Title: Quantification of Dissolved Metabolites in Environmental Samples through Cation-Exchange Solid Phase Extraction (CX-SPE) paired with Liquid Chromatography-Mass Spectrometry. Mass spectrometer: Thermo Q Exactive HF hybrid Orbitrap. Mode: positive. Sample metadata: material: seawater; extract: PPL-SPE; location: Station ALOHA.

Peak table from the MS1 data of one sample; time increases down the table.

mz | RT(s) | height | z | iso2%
284.206 | 104 | 4.4e4 | - | -
312.202 | 104 | 3.9e4 | - | -
358.223 | 104 | 3.7e4 | - | -
394.202 | 105 | 9.6e4 | - | -
220.133 | 105 | 8.3e4 | - | -
133.101 | 105 | 7.8e4 | - | -
355.186 | 105 | 7.4e4 | - | -
324.181 | 105 | 6.8e4 | - | -
281.196 | 105 | 6.6e4 | - | -
343.186 | 105 | 6.1e4 | - | -
207.102 | 105 | 5.5e4 | - | -
344.207 | 105 | 5.3e4 | - | -
335.149 | 105 | 5.0e4 | - | -
255.123 | 105 | 4.9e4 | - | -
379.187 | 105 | 4.9e4 | - | -
228.160 | 105 | 4.7e4 | - | -
323.149 | 105 | 4.5e4 | - | -
328.212 | 105 | 4.3e4 | - | -
197.117 | 106 | 1.8e5 | - | -
150.091 | 106 | 1.4e5 | - | -
240.144 | 106 | 1.3e5 | - | -
223.133 | 106 | 1.2e5 | - | -
223.118 | 106 | 1.1e5 | - | -
130.123 | 106 | 1.1e5 | - | -
215.128 | 106 | 1.1e5 | - | -
331.152 | 106 | 1.0e5 | - | -
237.170 | 106 | 9.8e4 | - | -
298.165 | 106 | 9.3e4 | - | -
459.280 | 106 | 8.8e4 | - | -
205.107 | 106 | 8.7e4 | - | -
450.211 | 106 | 8.7e4 | - | -
109.102 | 106 | 8.6e4 | - | -
260.186 | 106 | 8.6e4 | - | -
312.181 | 106 | 8.3e4 | - | -
382.222 | 106 | 8.0e4 | - | -
369.201 | 106 | 7.8e4 | - | -
207.138 | 106 | 7.3e4 | - | -
211.097 | 106 | 6.6e4 | - | -
326.197 | 106 | 6.4e4 | - | -
370.223 | 106 | 6.4e4 | - | -
232.155 | 106 | 6.2e4 | - | -
238.165 | 106 | 5.8e4 | - | -
161.096 | 106 | 5.7e4 | - | -
237.112 | 106 | 5.6e4 | - | -
409.197 | 106 | 5.2e4 | - | -
440.228 | 106 | 5.1e4 | - | -
351.192 | 106 | 5.0e4 | - | -
424.232 | 106 | 4.8e4 | - | -
312.165 | 106 | 4.8e4 | - | -
93.070 | 106 | 4.8e4 | - | -
366.155 | 106 | 4.7e4 | - | -
257.139 | 106 | 4.5e4 | - | -
381.238 | 106 | 4.1e4 | - | -
402.212 | 106 | 3.9e4 | - | -
332.207 | 106 | 3.8e4 | - | -
73.065 | 107 | 1.3e5 | - | -
510.269 | 107 | 1.3e5 | - | -
354.191 | 107 | 1.1e5 | - | -
350.176 | 107 | 1.1e5 | - | -
398.217 | 107 | 9.1e4 | - | -
196.133 | 107 | 8.8e4 | - | -
149.117 | 107 | 8.4e4 | - | -
179.107 | 107 | 8.4e4 | - | -
411.212 | 107 | 8.0e4 | - | -
358.186 | 107 | 7.9e4 | - | -
554.295 | 107 | 7.5e4 | - | -
298.222 | 107 | 7.4e4 | - | -
195.102 | 107 | 7.0e4 | - | -
423.213 | 107 | 6.5e4 | - | -
252.144 | 107 | 6.3e4 | - | -
209.118 | 107 | 6.1e4 | - | -
321.170 | 107 | 5.9e4 | - | -
307.154 | 107 | 5.8e4 | - | -
180.138 | 107 | 5.7e4 | - | -
279.159 | 107 | 5.6e4 | - | -
283.154 | 107 | 5.6e4 | - | -
425.228 | 107 | 5.3e4 | - | -
268.176 | 107 | 4.5e4 | - | -
189.091 | 107 | 4.2e4 | - | -
250.144 | 107 | 4.2e4 | - | -
506.162 | 108 | 1.7e5 | - | -
578.338 | 108 | 1.4e5 | - | -
328.176 | 108 | 1.2e5 | - | -
208.133 | 108 | 9.9e4 | - | -
172.133 | 108 | 8.9e4 | - | -
289.123 | 108 | 8.1e4 | - | -
330.191 | 108 | 7.9e4 | - | -
155.107 | 108 | 7.3e4 | - | -
133.086 | 108 | 6.7e4 | - | -
340.212 | 108 | 6.5e4 | - | -
338.160 | 108 | 6.4e4 | - | -
388.198 | 108 | 5.2e4 | - | -
341.170 | 108 | 4.9e4 | - | -
325.176 | 108 | 4.6e4 | - | -
466.242 | 109 | 1.7e5 | - | -
415.254 | 109 | 1.6e5 | - | -
358.207 | 109 | 1.4e5 | - | -
106.066 | 109 | 1.4e5 | - | -
254.196 | 109 | 1.1e5 | - | -
103.076 | 109 | 1.0e5 | - | -
267.180 | 109 | 9.5e4 | - | -
302.196 | 109 | 8.5e4 | - | -
482.225 | 109 | 8.4e4 | - | -
406.185 | 109 | 7.9e4 | - | -
148.112 | 109 | 7.8e4 | - | -
386.217 | 109 | 7.2e4 | - | -
306.149 | 109 | 6.7e4 | - | -
99.092 | 109 | 6.5e4 | - | -
174.149 | 109 | 6.5e4 | - | -
179.064 | 109 | 6.1e4 | - | -
251.991 | 109 | 5.8e4 | - | -
288.290 | 109 | 5.4e4 | - | -
207.018 | 109 | 4.8e4 | - | -
364.175 | 109 | 4.7e4 | - | -
363.180 | 109 | 4.4e4 | - | -
303.148 | 110 | 7.2e4 | - | -
161.081 | 110 | 6.9e4 | - | -
265.165 | 110 | 6.1e4 | - | -
168.066 | 110 | 5.4e4 | - | -
329.171 | 110 | 5.3e4 | - | -
154.159 | 110 | 5.1e4 | - | -
158.097 | 110 | 2.0e5 | - | -
210.170 | 110 | 1.3e5 | - | -
238.201 | 110 | 1.1e5 | - | -
117.091 | 110 | 1.0e5 | - | -
64.017 | 110 | 3.8e4 | - | -
245.096 | 111 | 1.2e5 | - | -
342.192 | 111 | 9.3e4 | - | -
179.082 | 111 | 8.4e4 | - | -
638.396 | 111 | 8.1e4 | - | -
187.079 | 111 | 7.5e4 | - | -
260.113 | 111 | 7.1e4 | - | -
260.127 | 111 | 5.5e4 | - | -
210.149 | 111 | 5.4e4 | - | -
237.149 | 111 | 5.2e4 | - | -
416.285 | 111 | 5.2e4 | - | -
267.123 | 111 | 5.0e4 | - | -
361.163 | 111 | 4.4e4 | - | -
292.014 | 111 | 4.2e4 | - | -
212.164 | 112 | 1.8e5 | - | -
182.139 | 112 | 1.3e5 | - | -
134.090 | 112 | 1.2e5 | - | -
422.216 | 112 | 1.1e5 | - | -
167.118 | 112 | 1.1e5 | - | -
223.154 | 112 | 9.1e4 | - | -
230.175 | 112 | 8.1e4 | - | -
310.045 | 112 | 7.9e4 | - | -
166.123 | 112 | 6.5e4 | - | -
414.213 | 112 | 6.1e4 | - | -
140.107 | 112 | 6.0e4 | - | -
337.165 | 112 | 5.4e4 | - | -
295.154 | 112 | 5.1e4 | - | -
314.181 | 113 | 1.9e5 | - | -
378.190 | 113 | 1.0e5 | - | -
154.123 | 113 | 5.2e4 | - | -
267.159 | 113 | 4.7e4 | - | -
118.123 | 113 | 4.7e4 | - | -
308.149 | 113 | 3.6e4 | - | -
108.081 | 114 | 1.7e5 | - | -
577.355 | 114 | 8.7e4 | - | -
122.060 | 114 | 5.7e4 | - | -
269.035 | 114 | 5.7e4 | - | -
262.144 | 114 | 4.2e4 | - | -
353.171 | 114 | 4.2e4 | - | -
336.326 | 114 | 3.9e4 | - | -
533.329 | 115 | 1.6e5 | - | -
313.176 | 115 | 1.5e5 | - | -
516.302 | 115 | 9.9e4 | - | -
336.181 | 115 | 8.8e4 | - | -
134.097 | 115 | 7.1e4 | - | -
372.259 | 115 | 6.8e4 | - | -
397.197 | 115 | 6.6e4 | - | -
225.112 | 115 | 6.6e4 | - | -
318.191 | 115 | 6.0e4 | - | -
343.296 | 115 | 5.8e4 | - | -
362.181 | 115 | 5.7e4 | - | -
93.045 | 115 | 5.3e4 | - | -
142.123 | 116 | 1.9e5 | - | -
489.303 | 116 | 1.8e5 | - | -
152.107 | 116 | 1.6e5 | - | -
163.123 | 116 | 1.0e5 | - | -
362.158 | 116 | 9.7e4 | - | -
288.181 | 116 | 6.4e4 | - | -
185.117 | 116 | 5.9e4 | - | -
301.176 | 116 | 5.8e4 | - | -
113.108 | 116 | 5.8e4 | - | -
385.197 | 116 | 5.6e4 | - | -
113.091 | 116 | 5.2e4 | - | -
274.129 | 116 | 4.8e4 | - | -
328.233 | 117 | 2.0e5 | - | -
472.275 | 117 | 1.8e5 | - | -
201.112 | 117 | 1.5e5 | - | -
239.139 | 117 | 1.5e5 | - | -
193.134 | 117 | 1.5e5 | - | -
125.060 | 117 | 1.0e5 | - | -
270.155 | 117 | 1.0e5 | - | -
253.128 | 117 | 9.8e4 | - | -
213.094 | 117 | 9.7e4 | - | -
246.170 | 117 | 8.5e4 | - | -
120.081 | 117 | 8.1e4 | - | -
259.165 | 117 | 7.9e4 | - | -
298.186 | 117 | 7.1e4 | - | -
235.118 | 118 | 2.0e5 | - | -
218.139 | 118 | 1.1e5 | - | -
246.243 | 118 | 4.8e4 | - | -
94.066 | 119 | 1.2e5 | - | -
125.096 | 119 | 5.5e4 | - | -
192.160 | 120 | 1.6e5 | - | -
267.144 | 120 | 1.0e5 | - | -
143.107 | 120 | 7.5e4 | - | -
317.136 | 120 | 7.4e4 | - | -
245.139 | 120 | 5.8e4 | - | -
199.073 | 120 | 5.2e4 | - | -
151.092 | 120 | 5.2e4 | - | -
248.128 | 120 | 4.2e4 | - | -
445.277 | 121 | 1.5e5 | - | -
432.242 | 121 | 8.7e4 | - | -
420.121 | 121 | 6.2e4 | - | -
235.144 | 121 | 6.1e4 | - | -
298.156 | 121 | 6.0e4 | - | -
174.092 | 121 | 6.0e4 | - | -
452.227 | 121 | 5.4e4 | - | -
398.239 | 121 | 5.4e4 | - | -
136.022 | 121 | 5.2e4 | - | -
292.036 | 121 | 4.9e4 | - | -
286.129 | 121 | 4.9e4 | - | -
164.107 | 122 | 1.8e5 | - | -
179.118 | 122 | 1.4e5 | - | -
191.118 | 122 | 7.3e4 | - | -
424.185 | 122 | 5.4e4 | - | -
176.107 | 122 | 5.3e4 | - | -
168.069 | 122 | 4.9e4 | - | -
223.144 | 122 | 4.8e4 | - | -
341.171 | 122 | 4.6e4 | - | -
277.199 | 122 | 4.5e4 | - | -
492.324 | 122 | 4.3e4 | - | -
167.082 | 122 | 4.0e4 | - | -
146.097 | 122 | 4.0e4 | - | -
153.102 | 123 | 1.5e5 | - | -
261.131 | 123 | 1.3e5 | - | -
297.202 | 123 | 1.3e5 | - | -
580.355 | 123 | 9.8e4 | - | -
396.224 | 123 | 5.8e4 | - | -
147.080 | 123 | 5.7e4 | - | -
221.139 | 123 | 5.4e4 | - | -
255.122 | 123 | 4.9e4 | - | -
118.123 | 123 | 4.6e4 | - | -
198.149 | 123 | 1.9e5 | - | -
178.123 | 123 | 1.8e5 | - | -
137.096 | 123 | 1.1e5 | - | -
401.250 | 123 | 9.9e4 | - | -
385.208 | 123 | 8.3e4 | - | -
274.165 | 123 | 7.6e4 | - | -
607.365 | 123 | 7.0e4 | - | -
318.132 | 123 | 6.9e4 | - | -
274.213 | 123 | 6.0e4 | - | -
273.110 | 123 | 5.5e4 | - | -
148.076 | 123 | 5.1e4 | - | -
564.322 | 123 | 4.9e4 | - | -
404.250 | 123 | 4.8e4 | - | -
143.082 | 123 | 4.7e4 | - | -
430.265 | 123 | 4.1e4 | - | -
216.159 | 124 | 1.0e5 | - | -
354.213 | 124 | 5.3e4 | - | -
149.082 | 124 | 4.6e4 | - | -
229.107 | 124 | 4.5e4 | - | -
147.092 | 124 | 4.2e4 | - | -
566.338 | 124 | 3.9e4 | - | -
165.091 | 125 | 1.6e5 | - | -
197.092 | 125 | 1.2e5 | - | -
226.128 | 125 | 1.1e5 | - | -
181.134 | 125 | 1.0e5 | - | -
254.160 | 125 | 9.8e4 | - | -
504.302 | 125 | 7.1e4 | - | -
117.103 | 125 | 5.9e4 | - | -
154.050 | 126 | 1.7e5 | - | -
128.107 | 126 | 1.4e5 | - | -
471.374 | 126 | 1.3e5 | - | -
262.129 | 126 | 1.2e5 | - | -
352.197 | 126 | 8.9e4 | - | -
476.329 | 126 | 6.1e4 | - | -
211.097 | 126 | 6.1e4 | - | -
144.048 | 126 | 6.1e4 | - | -
287.160 | 126 | 5.8e4 | - | -
133.064 | 126 | 4.2e4 | - | -
536.328 | 127 | 1.3e5 | - | -
357.212 | 127 | 1.0e5 | - | -
188.074 | 127 | 7.3e4 | - | -
259.165 | 127 | 5.6e4 | - | -
271.153 | 127 | 5.4e4 | - | -
157.097 | 128 | 1.3e5 | - | -
165.102 | 128 | 1.2e5 | - | -
72.045 | 128 | 1.2e5 | - | -
129.102 | 128 | 9.9e4 | - | -
162.091 | 128 | 9.5e4 | - | -
520.297 | 128 | 8.2e4 | - | -
298.176 | 128 | 7.2e4 | - | -
522.312 | 128 | 6.7e4 | - | -
287.124 | 128 | 5.8e4 | - | -
121.076 | 128 | 4.9e4 | - | -
442.276 | 128 | 4.6e4 | - | -
268.175 | 129 | 1.2e5 | - | -
177.102 | 129 | 1.1e5 | - | -
253.176 | 129 | 9.8e4 | - | -
107.071 | 129 | 9.3e4 | - | -
96.081 | 129 | 8.3e4 | - | -
311.171 | 129 | 8.0e4 | - | -
160.076 | 129 | 6.0e4 | - | -
563.339 | 130 | 9.9e4 | - | -
150.103 | 130 | 5.2e4 | - | -
492.302 | 131 | 1.7e5 | - | -
137.071 | 131 | 1.2e5 | - | -
222.124 | 131 | 8.0e4 | - | -
502.286 | 131 | 6.5e4 | - | -
191.082 | 131 | 4.0e4 | - | -
187.097 | 132 | 1.7e5 | - | -
232.155 | 132 | 1.5e5 | - | -
95.086 | 132 | 1.4e5 | - | -
133.076 | 132 | 9.2e4 | - | -
310.185 | 132 | 8.7e4 | - | -
386.239 | 132 | 7.6e4 | - | -
519.313 | 133 | 1.0e5 | - | -
158.118 | 133 | 8.4e4 | - | -
300.265 | 134 | 2.0e5 | - | -
169.086 | 134 | 1.8e5 | - | -
308.170 | 134 | 1.6e5 | - | -
448.276 | 134 | 1.6e5 | - | -
112.076 | 134 | 1.5e5 | - | -
249.158 | 134 | 1.5e5 | - | -
476.270 | 134 | 1.3e5 | - | -
95.025 | 134 | 1.3e5 | - | -
155.107 | 134 | 8.6e4 | - | -
219.113 | 134 | 6.5e4 | - | -
111.081 | 134 | 5.8e4 | - | -
120.081 | 134 | 5.4e4 | - | -
370.186 | 135 | 2.0e5 | - | -
311.160 | 135 | 2.0e5 | - | -
232.118 | 135 | 2.0e5 | - | -
183.113 | 135 | 1.9e5 | - | -
202.108 | 135 | 1.9e5 | - | -
275.160 | 135 | 1.9e5 | - | -
200.128 | 135 | 1.9e5 | - | -
222.113 | 135 | 1.9e5 | - | -
123.081 | 135 | 1.9e5 | - | -
237.123 | 135 | 1.9e5 | - | -
251.139 | 135 | 1.8e5 | - | -
225.124 | 135 | 1.8e5 | - | -
216.123 | 135 | 1.8e5 | - | -
249.124 | 135 | 1.8e5 | - | -
264.123 | 135 | 1.8e5 | - | -
224.092 | 135 | 1.8e5 | - | -
218.103 | 135 | 1.8e5 | - | -
475.286 | 135 | 1.8e5 | - | -
198.113 | 135 | 1.8e5 | - | -
209.129 | 135 | 1.8e5 | - | -
236.128 | 135 | 1.8e5 | - | -
356.171 | 135 | 1.7e5 | - | -
169.097 | 135 | 1.7e5 | - | -
404.250 | 135 | 1.7e5 | - | -
184.097 | 135 | 1.7e5 | - | -
265.155 | 135 | 1.7e5 | - | -
220.097 | 135 | 1.7e5 | - | -
458.260 | 135 | 1.7e5 | - | -
282.134 | 135 | 1.6e5 | - | -
344.192 | 135 | 1.6e5 | - | -
265.118 | 135 | 1.6e5 | - | -
224.128 | 135 | 1.6e5 | - | -
182.081 | 135 | 1.6e5 | - | -
172.097 | 135 | 1.6e5 | - | -
184.133 | 135 | 1.6e5 | - | -
192.102 | 135 | 1.5e5 | - | -
390.234 | 135 | 1.5e5 | - | -
136.076 | 135 | 1.5e5 | - | -
302.160 | 135 | 1.5e5 | - | -
234.133 | 135 | 1.5e5 | - | -
386.181 | 135 | 1.5e5 | - | -
344.171 | 135 | 1.5e5 | - | -
211.108 | 135 | 1.5e5 | - | -
167.082 | 135 | 1.5e5 | - | -
182.118 | 135 | 1.5e5 | - | -
372.223 | 135 | 1.5e5 | - | -
272.197 | 135 | 1.5e5 | - | -
207.113 | 135 | 1.4e5 | - | -
325.140 | 135 | 1.4e5 | - | -
95.050 | 135 | 1.4e5 | - | -
111.044 | 135 | 1.4e5 | - | -
140.071 | 135 | 1.4e5 | - | -
208.097 | 135 | 1.4e5 | - | -
307.129 | 135 | 1.4e5 | - | -
105.070 | 135 | 1.4e5 | - | -
299.160 | 135 | 1.4e5 | - | -
266.160 | 135 | 1.4e5 | - | -
253.119 | 135 | 1.4e5 | - | -
342.155 | 135 | 1.4e5 | - | -
434.260 | 135 | 1.4e5 | - | -
384.202 | 135 | 1.4e5 | - | -
246.134 | 135 | 1.3e5 | - | -
220.118 | 135 | 1.3e5 | - | -
398.180 | 135 | 1.3e5 | - | -
312.145 | 135 | 1.3e5 | - | -
